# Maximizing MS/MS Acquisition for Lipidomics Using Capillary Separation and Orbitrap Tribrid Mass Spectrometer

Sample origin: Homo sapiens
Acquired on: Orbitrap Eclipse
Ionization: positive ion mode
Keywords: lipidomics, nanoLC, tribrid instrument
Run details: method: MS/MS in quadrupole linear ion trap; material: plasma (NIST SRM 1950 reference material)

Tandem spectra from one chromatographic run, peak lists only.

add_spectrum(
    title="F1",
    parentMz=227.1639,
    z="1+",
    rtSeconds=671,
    peaks={
    54.900: 100.0,
    57.004: 6.6,
    69.055: 6.0,
    73.041: 21.6,
    83.036: 53.0,
    107.103: 5.6,
    109.097: 5.4,
    121.106: 6.1,
    123.108: 4.6,
    209.192: 9.8
}
)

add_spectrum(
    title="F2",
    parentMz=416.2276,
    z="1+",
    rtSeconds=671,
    peaks={
    119.068: 100.0,
    120.055: 57.8,
    123.106: 6.2,
    128.955: 3.6,
    202.125: 7.5,
    216.117: 13.2
}
)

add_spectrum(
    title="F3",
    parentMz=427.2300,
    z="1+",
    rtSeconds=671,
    peaks={
    57.011: 10.0,
    71.016: 13.5,
    81.103: 3.9,
    121.099: 11.8,
    133.041: 3.0,
    139.152: 30.0,
    149.072: 3.2,
    185.153: 27.6,
    203.132: 100.0,
    427.226: 4.9
}
)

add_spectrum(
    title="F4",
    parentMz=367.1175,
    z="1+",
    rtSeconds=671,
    peaks={
    56.990: 3.5,
    58.916: 8.2,
    85.028: 3.6,
    123.088: 6.6,
    202.096: 4.4,
    203.036: 100.0,
    225.972: 7.7,
    244.063: 19.8,
    307.062: 6.7,
    326.197: 5.7
}
)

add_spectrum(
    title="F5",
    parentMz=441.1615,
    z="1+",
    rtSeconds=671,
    peaks={
    58.991: 36.1,
    99.061: 85.3,
    100.049: 23.1,
    102.012: 66.0,
    123.166: 49.4,
    184.190: 44.9,
    202.183: 29.2,
    216.140: 100.0,
    285.142: 66.3,
    335.270: 82.0
}
)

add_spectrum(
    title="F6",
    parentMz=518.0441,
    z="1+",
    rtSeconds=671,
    peaks={
    61.911: 100.0,
    73.009: 8.0,
    102.044: 10.0,
    123.077: 17.0,
    216.165: 9.6,
    222.020: 15.0,
    226.067: 9.4,
    240.186: 8.2,
    285.171: 8.3,
    334.928: 9.5
}
)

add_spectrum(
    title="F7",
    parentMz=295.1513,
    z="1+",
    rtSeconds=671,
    peaks={
    56.941: 8.7,
    72.979: 22.6,
    85.065: 3.4,
    91.075: 20.4,
    95.048: 4.2,
    123.093: 3.3,
    221.139: 6.8,
    225.028: 100.0,
    227.040: 16.7,
    277.131: 4.7
}
)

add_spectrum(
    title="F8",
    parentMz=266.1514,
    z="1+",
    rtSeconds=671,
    peaks={
    58.935: 100.0,
    95.042: 61.8,
    100.034: 45.2,
    141.924: 29.6,
    147.045: 30.2,
    152.137: 35.7,
    164.970: 50.1,
    220.007: 51.6,
    224.096: 72.8,
    248.131: 63.9
}
)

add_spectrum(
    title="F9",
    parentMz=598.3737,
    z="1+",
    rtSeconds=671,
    peaks={
    102.040: 74.8,
    119.126: 50.1,
    123.141: 45.4,
    184.128: 72.8,
    201.960: 61.4,
    334.764: 30.2,
    375.722: 32.8,
    382.270: 39.3,
    476.376: 46.9,
    498.421: 100.0
}
)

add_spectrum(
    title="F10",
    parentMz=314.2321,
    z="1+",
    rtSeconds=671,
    peaks={
    54.917: 33.7,
    79.107: 6.1,
    81.037: 46.8,
    85.027: 8.1,
    91.063: 93.3,
    92.065: 54.4,
    99.116: 13.0,
    148.972: 40.9,
    149.949: 33.3,
    225.059: 100.0
}
)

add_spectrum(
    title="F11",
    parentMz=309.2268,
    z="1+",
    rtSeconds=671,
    peaks={
    57.005: 11.1,
    68.993: 5.9,
    72.969: 14.7,
    91.111: 20.1,
    95.093: 5.3,
    111.094: 6.1,
    221.053: 68.5,
    225.103: 35.7,
    239.018: 100.0,
    293.114: 7.1
}
)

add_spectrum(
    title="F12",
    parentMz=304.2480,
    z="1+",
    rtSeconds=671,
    peaks={
    54.985: 6.3,
    68.934: 39.8,
    81.020: 8.1,
    83.024: 5.1,
    90.992: 6.6,
    99.038: 14.0,
    111.094: 100.0,
    113.008: 68.7,
    123.017: 7.6,
    215.121: 8.6
}
)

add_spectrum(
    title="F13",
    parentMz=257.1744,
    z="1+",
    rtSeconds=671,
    peaks={
    56.989: 73.1,
    68.986: 41.6,
    85.041: 100.0,
    95.054: 58.4,
    107.982: 88.6,
    123.058: 37.7,
    136.066: 56.0,
    142.076: 34.5,
    183.107: 33.8,
    197.179: 36.9
}
)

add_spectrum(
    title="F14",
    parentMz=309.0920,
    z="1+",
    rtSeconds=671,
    peaks={
    56.910: 21.4,
    59.046: 100.0,
    81.035: 5.9,
    109.046: 7.0,
    117.074: 7.6,
    123.008: 37.2,
    135.007: 5.2,
    145.059: 5.2,
    213.018: 7.3,
    291.029: 9.3
}
)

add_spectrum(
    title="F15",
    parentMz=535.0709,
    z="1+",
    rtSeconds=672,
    peaks={
    61.896: 100.0,
    83.979: 11.9,
    123.082: 8.6,
    225.125: 14.0,
    239.128: 11.6,
    241.069: 8.5,
    300.996: 9.1,
    334.719: 9.3,
    485.346: 9.2,
    518.120: 20.4
}
)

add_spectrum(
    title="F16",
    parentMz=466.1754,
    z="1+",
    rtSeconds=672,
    peaks={
    123.103: 14.8,
    132.976: 6.2,
    337.216: 6.6,
    337.838: 4.9,
    393.057: 30.1,
    394.081: 100.0,
    410.937: 8.6,
    449.232: 9.6,
    449.957: 11.7,
    450.350: 9.6
}
)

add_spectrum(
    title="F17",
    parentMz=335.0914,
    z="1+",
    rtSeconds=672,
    peaks={
    80.925: 10.7,
    85.084: 15.3,
    91.009: 8.9,
    121.003: 100.0,
    149.039: 57.2,
    202.090: 9.7,
    240.967: 62.8,
    261.093: 8.9,
    285.157: 9.5,
    317.193: 15.7
}
)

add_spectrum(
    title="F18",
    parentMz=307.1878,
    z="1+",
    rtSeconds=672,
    peaks={
    56.925: 15.5,
    58.989: 23.3,
    95.058: 14.5,
    99.012: 35.7,
    120.969: 100.0,
    123.066: 14.4,
    149.099: 22.6,
    189.074: 14.2,
    213.180: 37.9,
    289.030: 24.6
}
)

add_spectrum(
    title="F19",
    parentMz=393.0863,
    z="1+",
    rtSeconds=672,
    peaks={
    57.016: 10.6,
    82.982: 16.1,
    148.977: 3.7,
    149.989: 3.2,
    150.987: 3.7,
    163.025: 4.0,
    174.959: 3.8,
    238.969: 4.0,
    337.045: 100.0,
    375.300: 3.7
}
)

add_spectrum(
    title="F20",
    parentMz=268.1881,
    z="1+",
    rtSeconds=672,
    peaks={
    56.926: 25.3,
    67.097: 12.0,
    84.971: 15.0,
    95.025: 23.7,
    98.976: 12.3,
    120.971: 15.3,
    212.171: 14.8,
    226.146: 12.7,
    240.280: 18.5,
    250.111: 100.0
}
)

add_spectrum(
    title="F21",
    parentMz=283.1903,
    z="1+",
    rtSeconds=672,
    peaks={
    54.928: 10.1,
    88.060: 37.5,
    142.030: 100.0
}
)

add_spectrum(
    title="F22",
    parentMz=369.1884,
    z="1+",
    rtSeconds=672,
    peaks={
    72.928: 5.2,
    91.046: 6.9,
    149.068: 90.8,
    166.972: 85.0,
    225.105: 8.5,
    226.119: 5.0,
    281.091: 22.1,
    282.966: 4.5,
    298.979: 100.0,
    327.070: 38.3
}
)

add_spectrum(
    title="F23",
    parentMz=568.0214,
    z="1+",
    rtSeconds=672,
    peaks={
    201.998: 87.4,
    284.124: 42.2,
    285.304: 100.0,
    426.461: 75.7,
    433.076: 51.7,
    485.267: 61.3,
    486.368: 40.7,
    522.083: 41.0,
    527.167: 46.5,
    533.168: 57.5
}
)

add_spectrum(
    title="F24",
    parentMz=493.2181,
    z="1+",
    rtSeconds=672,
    peaks={
    98.938: 21.6,
    102.135: 28.4,
    118.979: 100.0,
    120.048: 38.8,
    123.012: 28.5,
    133.931: 25.5,
    135.933: 27.7,
    184.076: 21.6,
    196.091: 20.2,
    459.103: 24.7
}
)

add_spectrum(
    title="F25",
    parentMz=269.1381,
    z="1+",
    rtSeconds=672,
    peaks={
    55.000: 46.9,
    56.920: 31.0,
    68.967: 19.7,
    81.088: 22.9,
    83.110: 16.7,
    99.053: 100.0,
    100.000: 52.9,
    138.103: 14.1,
    158.135: 53.4,
    235.013: 13.7
}
)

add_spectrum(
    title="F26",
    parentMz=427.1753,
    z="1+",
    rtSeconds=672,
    peaks={
    57.012: 9.1,
    71.077: 13.0,
    81.026: 3.1,
    97.105: 3.7,
    121.151: 10.6,
    133.066: 4.9,
    139.104: 26.5,
    185.170: 24.9,
    203.141: 100.0
}
)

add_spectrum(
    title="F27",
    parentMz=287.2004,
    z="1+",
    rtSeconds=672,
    peaks={
    69.016: 21.6,
    99.066: 23.6,
    111.100: 12.4,
    113.033: 11.3,
    135.033: 16.4,
    136.103: 10.5,
    201.002: 57.5,
    201.963: 100.0,
    213.038: 8.0,
    269.138: 21.5
}
)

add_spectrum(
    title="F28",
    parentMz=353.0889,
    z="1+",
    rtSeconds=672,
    peaks={
    57.021: 13.0,
    83.036: 13.2,
    99.124: 27.6,
    123.084: 22.4,
    164.971: 69.7,
    189.010: 100.0,
    213.078: 10.0,
    293.221: 12.5,
    317.186: 9.3,
    335.254: 16.0
}
)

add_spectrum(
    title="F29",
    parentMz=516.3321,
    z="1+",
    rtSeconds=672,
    peaks={
    85.043: 12.4,
    88.993: 4.9,
    102.142: 100.0,
    111.004: 5.9,
    119.145: 22.3,
    135.152: 8.6,
    221.088: 6.0,
    412.960: 6.2,
    455.957: 5.2,
    481.425: 8.4
}
)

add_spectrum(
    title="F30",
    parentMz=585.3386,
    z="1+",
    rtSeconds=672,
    peaks={
    102.100: 86.5,
    123.162: 89.5,
    184.163: 45.0,
    202.145: 75.6,
    216.011: 78.0,
    284.084: 100.0,
    371.225: 60.1,
    385.339: 69.2,
    485.371: 24.9,
    499.311: 21.9
}
)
